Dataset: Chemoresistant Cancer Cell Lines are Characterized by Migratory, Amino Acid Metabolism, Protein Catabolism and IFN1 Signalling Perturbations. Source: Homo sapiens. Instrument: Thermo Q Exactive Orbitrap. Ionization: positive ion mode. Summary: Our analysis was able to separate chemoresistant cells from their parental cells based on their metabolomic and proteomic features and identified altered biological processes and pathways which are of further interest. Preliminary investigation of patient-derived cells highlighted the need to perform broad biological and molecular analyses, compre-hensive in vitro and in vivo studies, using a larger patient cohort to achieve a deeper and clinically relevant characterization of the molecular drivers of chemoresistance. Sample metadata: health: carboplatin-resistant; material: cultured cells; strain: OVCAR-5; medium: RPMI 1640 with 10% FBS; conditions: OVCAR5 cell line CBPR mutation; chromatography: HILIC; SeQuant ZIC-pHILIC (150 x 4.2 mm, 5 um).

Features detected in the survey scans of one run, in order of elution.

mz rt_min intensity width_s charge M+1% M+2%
295.1290 9.78 1.5e6 15 - - -
144.9345 9.78 1.4e6 6 - - -
131.9617 9.78 9.0e5 85 - - -
236.0730 9.78 6.9e5 14 - - -
193.0947 9.78 6.5e5 25 - - -
189.0735 9.80 1.2e6 11 - - -
269.0746 9.80 6.2e5 11 - - -
146.9926 9.81 1.8e6 26 - - -
277.2295 9.81 6.2e5 7 - - -
300.2039 9.83 1.0e6 12 - - -
147.0277 9.83 6.7e5 20 - - -
228.0978 9.84 3.5e6 14 - - -
171.1490 9.84 7.2e5 22 - - -
146.0272 9.86 1.2e6 15 - - -
88.0757 9.86 6.1e5 27 - - -
303.0565 9.87 1.2e6 12 - - -
174.0138 9.87 6.5e5 10 - - -
164.0377 9.89 2.1e6 14 - - -
152.0320 9.90 3.6e6 12 - - -
281.0745 9.90 1.6e6 13 - - -
395.2150 9.90 8.5e5 9 - - -
130.0353 9.90 6.1e5 6 - - -
158.0815 9.92 2.5e6 11 - - -
193.0584 9.92 6.7e5 9 - - -
144.9371 9.93 1.5e6 69 - - -
148.0606 9.93 1.4e6 19 - - -
176.0919 9.93 8.8e5 21 - - -
175.0175 9.93 7.3e5 13 - - -
233.8907 9.93 7.0e5 7 - - -
146.9340 9.93 6.3e5 17 - - -
209.1650 9.93 6.1e5 10 - - -
130.0422 9.95 7.8e5 5 - - -
146.0816 9.96 6.3e5 13 - - -
147.0251 9.96 5.7e5 13 - - -
131.0476 9.98 8.1e5 13 - - -
112.0507 9.99 7.9e5 10 - - -
148.0968 10.01 2.8e6 14 - - -
145.0050 10.01 1.8e6 13 - - -
147.0033 10.01 6.8e5 11 - - -
232.1907 10.01 6.2e5 20 - - -
212.0614 10.01 6.0e5 8 - - -
212.1162 10.02 9.3e5 20 - - -
104.9590 10.02 8.5e5 39 - - -
259.1068 10.02 7.8e5 12 - - -
130.0362 10.04 1.0e6 6 - - -
146.9603 10.04 9.6e5 16 - - -
340.7387 10.04 6.1e5 6 - - -
257.9754 10.06 7.1e5 17 - - -
144.9596 10.07 2.6e6 9 - - -
191.0666 10.07 2.0e6 10 - - -
132.0824 10.07 1.9e6 5 - - -
92.1102 10.07 1.3e6 6 - - -
154.0840 10.07 9.9e5 13 - - -
145.0258 10.09 1.2e6 19 - - -
203.0816 10.10 8.2e5 12 - - -
322.8275 10.10 7.6e5 14 - - -
324.8656 10.10 6.5e5 12 - - -
159.0651 10.12 1.7e6 7 - - -
462.3505 10.12 7.9e5 8 - - -
227.1874 10.12 6.9e5 22 - - -
130.0394 10.13 1.8e6 23 - - -
208.0987 10.13 1.6e6 8 - - -
205.1186 10.13 1.2e6 7 - - -
132.0788 10.13 1.0e6 7 - - -
322.8672 10.13 7.5e5 6 - - -
130.0657 10.15 1.8e6 10 - - -
218.0353 10.15 7.0e5 6 - - -
85.0282 10.15 6.5e5 14 - - -
144.9667 10.16 1.2e6 12 - - -
263.1965 10.16 1.1e6 12 - - -
128.0710 10.16 7.7e5 21 - - -
391.2840 10.16 7.4e5 58 - - -
350.1918 10.18 1.5e6 8 - - -
235.6888 10.18 7.4e5 24 - - -
324.8256 10.18 7.2e5 6 - - -
145.0307 10.18 7.0e5 10 - - -
277.2296 10.18 6.2e5 11 - - -
258.1085 10.19 1.0e6 11 - - -
220.1010 10.19 7.7e5 10 - - -
100.1122 10.21 8.7e5 60 - - -
132.0617 10.22 3.6e6 14 - - -
237.0485 10.22 7.5e5 14 - - -
405.8068 10.24 1.2e6 15 - - -
455.2046 10.24 8.8e5 5 - - -
760.5828 10.24 8.2e5 28 - - -
241.0795 10.24 6.9e5 18 - - -
504.3266 10.24 6.2e5 15 - - -
87.0999 10.25 3.7e6 16 - - -
584.4376 10.25 1.5e6 18 - - -
205.1169 10.25 9.2e5 6 - - -
261.1585 10.25 8.6e5 21 - - -
324.1104 10.27 1.9e6 7 - - -
235.0502 10.27 1.7e6 11 - - -
326.1085 10.27 1.3e6 9 - - -
453.1534 10.27 1.2e6 5 - - -
454.1529 10.27 1.1e6 14 - - -
227.6770 10.27 7.8e5 5 - - -
192.0657 10.28 1.6e6 15 - - -
138.1219 10.28 1.1e6 14 - - -
340.2813 10.28 9.6e5 13 - - -
132.1417 10.30 3.3e6 11 - - -
268.1617 10.30 2.3e6 18 - - -
103.9588 10.30 7.4e5 15 - - -
138.1158 10.31 2.7e6 15 - - -
231.0739 10.34 1.2e6 12 - - -
476.3288 10.34 9.7e5 16 - - -
600.4042 10.34 7.1e5 6 - - -
132.0645 10.36 2.4e6 8 - - -
139.0979 10.36 1.6e6 19 - - -
454.0978 10.36 1.1e6 15 - - -
172.1165 10.36 8.0e5 25 - - -
324.8257 10.36 7.1e5 15 - - -
130.0727 10.39 8.2e5 5 - - -
130.0660 10.40 2.6e6 19 - - -
452.1007 10.40 1.1e6 19 - - -
172.0797 10.40 1.0e6 24 - - -
701.4918 10.42 1.4e6 25 - - -
261.0984 10.43 3.3e6 15 - - -
131.0474 10.43 2.4e6 15 - - -
136.0757 10.43 8.0e5 9 - - -
340.2813 10.43 8.0e5 5 - - -
186.1124 10.43 7.7e5 8 - - -
539.1600 10.45 1.2e6 12 - - -
144.9365 10.45 1.0e6 17 - - -
147.0764 10.46 2.5e6 18 - - -
410.1166 10.46 2.1e6 12 - - -
259.0643 10.46 1.5e6 13 - - -
813.2164 10.46 1.1e6 9 - - -
395.2152 10.46 9.5e5 13 - - -
136.0636 10.46 6.7e5 8 - - -
141.0660 10.48 2.7e6 16 - - -
130.0368 10.48 2.6e6 7 - - -
193.0585 10.48 1.6e6 13 - - -
321.0061 10.48 1.5e6 6 - - -
259.1210 10.48 1.3e6 6 - - -
450.0486 10.48 1.1e6 8 - - -
130.0691 10.49 2.2e6 12 - - -
475.3254 10.51 3.0e6 25 - - -
130.0093 10.51 1.7e6 10 - - -
85.0523 10.51 1.3e6 13 - - -
104.0707 10.52 2.9e6 27 - - -
116.0709 10.52 2.1e6 13 - - -
241.1545 10.52 8.8e5 15 - - -
130.0335 10.54 2.8e6 7 - - -
145.0494 10.54 8.4e5 9 - - -
227.1875 10.54 7.1e5 10 - - -
229.1815 10.54 5.7e5 11 - - -
186.1239 10.55 7.8e5 19 - - -
472.3765 10.55 5.8e5 7 - - -
233.9274 10.57 9.0e5 6 - - -
227.6771 10.57 7.7e5 13 - - -
184.0579 10.57 5.7e5 5 - - -
279.1587 10.57 5.7e5 6 - - -
248.1492 10.58 3.4e6 15 1 15 -
106.0865 10.58 1.4e6 23 - - -
144.9668 10.58 1.1e6 13 - - -
261.0864 10.58 8.4e5 13 - - -
236.0728 10.60 8.3e5 22 - - -
600.4047 10.60 6.3e5 5 - - -
290.1537 10.60 6.2e5 6 - - -
194.0847 10.62 2.1e6 15 - - -
303.0562 10.62 1.3e6 23 - - -
331.2541 10.62 1.0e6 8 - - -
215.0941 10.62 9.6e5 17 - - -
164.0919 10.62 8.9e5 13 - - -
385.1008 10.62 8.4e5 5 - - -
174.0138 10.62 7.1e5 20 - - -
189.0872 10.63 2.8e6 13 - - -
160.0967 10.63 9.6e5 16 - - -
356.2790 10.63 6.5e5 14 - - -
118.0720 10.65 1.2e6 8 - - -
322.8277 10.65 7.2e5 12 - - -
500.7123 10.65 6.9e5 15 - - -
149.0233 10.65 6.7e5 17 - - -
414.7811 10.65 5.8e5 11 - - -
476.1349 10.66 1.0e6 6 - - -
514.3125 10.66 9.2e5 24 - - -
201.0870 10.66 8.5e5 9 - - -
245.1861 10.66 6.3e5 8 - - -
137.0459 10.66 5.5e5 7 - - -
212.0741 10.68 1.5e6 15 - - -
269.0881 10.68 9.9e5 5 - - -
212.1162 10.69 1.5e6 13 - - -
760.5810 10.69 1.1e6 21 - - -
300.2036 10.69 8.1e5 15 - - -
88.0757 10.69 6.9e5 8 - - -
144.9633 10.71 2.3e6 7 - - -
146.9612 10.71 1.2e6 10 - - -
212.0609 10.71 1.2e6 11 - - -
147.0023 10.71 9.8e5 14 - - -
280.1391 10.71 9.4e5 15 - - -
118.0977 10.72 3.6e6 13 - - -
144.9980 10.72 1.5e6 15 - - -
349.7660 10.72 1.4e6 3 - - -
325.1112 10.72 7.3e5 12 - - -
146.0814 10.72 6.2e5 12 - - -
132.1409 10.74 3.4e6 9 - - -
118.1194 10.74 3.2e6 12 - - -
263.1963 10.74 3.0e6 11 - - -
132.0596 10.74 2.4e6 9 - - -
